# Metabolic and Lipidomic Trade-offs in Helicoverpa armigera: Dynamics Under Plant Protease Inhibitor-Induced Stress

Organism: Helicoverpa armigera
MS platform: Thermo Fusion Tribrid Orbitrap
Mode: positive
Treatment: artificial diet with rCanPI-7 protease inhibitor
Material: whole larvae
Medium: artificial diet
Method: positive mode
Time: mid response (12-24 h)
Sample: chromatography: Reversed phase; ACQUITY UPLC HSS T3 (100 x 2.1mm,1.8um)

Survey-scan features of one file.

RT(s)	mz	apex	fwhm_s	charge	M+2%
614	280.233	1.9e5	34	-	-
614	758.529	1.9e5	10	-	-
614	564.531	1.7e5	17	-	-
614	710.468	1.6e5	14	-	-
614	406.326	1.4e5	21	-	-
614	846.544	1.3e5	10	-	-
614	628.496	8.4e4	8	-	-
614	698.495	7.7e4	8	-	-
614	691.445	7.5e4	10	-	-
614	830.487	7.4e4	8	-	-
614	801.535	6.4e4	10	-	-
614	716.548	6.2e4	15	-	-
614	577.363	5.8e4	10	-	-
614	311.183	5.3e4	15	-	-
616	526.516	1.1e6	13	1	-
616	820.502	4.4e5	8	1	-
616	722.508	2.5e5	10	1	-
616	623.531	2.3e5	14	-	-
616	787.554	2.1e5	10	-	-
616	617.471	1.9e5	14	1	-
616	808.505	1.9e5	12	1	-
616	777.524	1.7e5	10	2	-
616	598.538	1.6e5	12	-	-
616	730.485	1.3e5	8	-	-
616	963.683	1.3e5	12	1	-
616	723.537	1.2e5	14	-	-
616	613.519	1.0e5	21	-	-
616	832.503	8.0e4	8	-	-
616	438.376	7.3e4	17	-	-
616	279.157	5.3e4	17	-	-
616	956.711	5.2e4	10	-	-
618	866.570	3.3e5	9	-	-
618	872.559	2.6e5	15	1	-
618	605.471	1.6e5	14	-	-
618	842.549	1.2e5	8	-	-
618	490.422	8.9e4	23	-	-
618	644.491	7.2e4	10	-	-
619	573.445	9.3e5	7	1	-
619	591.495	5.3e5	7	-	-
619	608.521	5.3e5	7	1	-
619	613.476	3.0e5	6	-	-
619	960.743	2.4e5	17	-	-
619	758.466	2.2e5	7	-	-
619	530.451	2.1e5	6	-	-
619	445.365	2.0e5	9	-	-
619	617.450	1.9e5	16	-	-
619	810.524	1.6e5	8	-	-
619	795.510	1.3e5	12	-	-
621	647.508	1.1e6	17	-	-
621	765.520	8.6e5	7	-	-
621	487.375	8.4e5	18	-	-
621	626.532	7.7e5	7	-	-
621	490.458	6.7e5	6	-	-
621	654.563	5.0e5	7	-	-
621	713.540	3.9e5	17	-	-
621	600.516	3.8e5	7	-	-
621	958.728	3.5e5	11	-	-
621	464.140	3.3e5	199	-	-
621	574.487	2.9e5	6	-	-
621	637.536	2.9e5	6	-	-
621	484.375	2.5e5	9	-	-
623	832.581	1.1e6	9	-	-
625	584.560	1.1e6	14	1	-
625	787.527	9.3e5	33	-	-
625	203.085	4.8e5	24	-	-
627	677.523	1.0e6	10	-	-
627	573.487	8.0e5	9	-	-
628	718.538	6.5e5	28	-	-
632	854.577	5.7e5	19	-	-
633	777.110	7.0e5	14	-	-
633	790.116	6.4e5	14	-	-
633	297.242	4.7e5	24	-	-
635	787.585	9.4e5	26	-	-
637	571.513	7.7e5	15	-	-
637	783.480	5.4e5	12	-	-
639	553.483	5.9e5	21	-	-
639	592.493	4.4e5	16	-	-
640	782.650	9.5e5	17	-	-
640	782.686	6.1e5	16	-	-
642	787.587	5.1e5	14	-	-
642	1171.336	4.5e5	15	-	-
642	728.578	4.1e5	19	-	-
644	580.502	6.7e5	19	-	-
644	760.566	3.5e5	14	-	-
646	1182.827	8.0e5	12	2	-
646	338.342	6.5e5	19	-	-
646	577.520	5.1e5	16	-	-
646	1174.810	4.2e5	12	-	-
646	591.499	3.5e5	17	-	-
647	683.510	1.0e6	10	-	-
647	801.548	9.9e5	12	-	-
647	617.514	9.5e5	14	-	-
647	826.605	9.0e5	35	1	-
647	612.593	8.9e5	12	1	-
647	723.541	8.5e5	24	-	-
647	960.749	8.1e5	16	-	-
647	885.545	7.8e5	14	-	-
647	635.525	7.4e5	17	-	-
647	601.481	6.2e5	14	-	-
647	537.488	5.3e5	17	-	-
